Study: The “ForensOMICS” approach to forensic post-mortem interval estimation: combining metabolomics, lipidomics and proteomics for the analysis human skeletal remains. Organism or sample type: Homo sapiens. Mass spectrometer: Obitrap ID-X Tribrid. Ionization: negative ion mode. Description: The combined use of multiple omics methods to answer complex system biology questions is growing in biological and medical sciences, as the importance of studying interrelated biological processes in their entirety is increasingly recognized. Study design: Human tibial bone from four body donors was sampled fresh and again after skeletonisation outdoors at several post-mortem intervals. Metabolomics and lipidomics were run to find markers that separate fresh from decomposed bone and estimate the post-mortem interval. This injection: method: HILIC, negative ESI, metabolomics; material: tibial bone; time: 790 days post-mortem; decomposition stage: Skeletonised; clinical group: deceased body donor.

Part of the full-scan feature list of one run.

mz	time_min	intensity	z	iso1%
852.604	9.26	2.2e4	-	-
684.506	9.26	2.2e4	-	-
677.581	9.27	6.3e4	1	55
672.492	9.27	5.4e4	1	57
771.611	9.27	4.6e4	-	-
375.256	9.27	2.9e4	-	-
714.840	9.27	2.6e4	-	-
811.494	9.27	2.5e4	-	-
725.605	9.27	2.3e4	-	-
827.509	9.27	2.2e4	-	-
814.584	9.28	5.0e4	1	65
977.759	9.28	3.5e4	-	-
464.877	9.28	3.4e4	-	-
704.548	9.28	2.9e4	1	67
883.598	9.28	2.5e4	-	-
468.895	9.28	2.4e4	-	-
580.862	9.28	2.3e4	-	-
696.529	9.28	2.1e4	-	-
654.602	9.29	6.6e4	-	-
712.607	9.29	3.7e4	-	-
756.580	9.29	3.7e4	-	-
836.580	9.29	2.6e4	-	-
726.521	9.30	5.9e4	1	52
784.610	9.30	3.4e4	-	-
757.546	9.30	2.7e4	-	-
703.581	9.30	2.6e4	-	-
702.580	9.30	2.6e4	-	-
651.548	9.30	2.3e4	-	-
729.612	9.31	8.4e4	1	55
714.623	9.31	6.4e4	1	46
724.522	9.31	5.6e4	-	-
512.877	9.31	2.2e4	-	-
704.595	9.31	5.9e4	1	43
1180.788	9.31	3.5e4	-	-
748.560	9.31	2.9e4	-	-
877.702	9.31	2.8e4	-	-
838.782	9.31	2.3e4	-	-
723.407	9.31	2.3e4	-	-
364.876	9.33	2.4e4	-	-
645.597	9.33	2.3e4	-	-
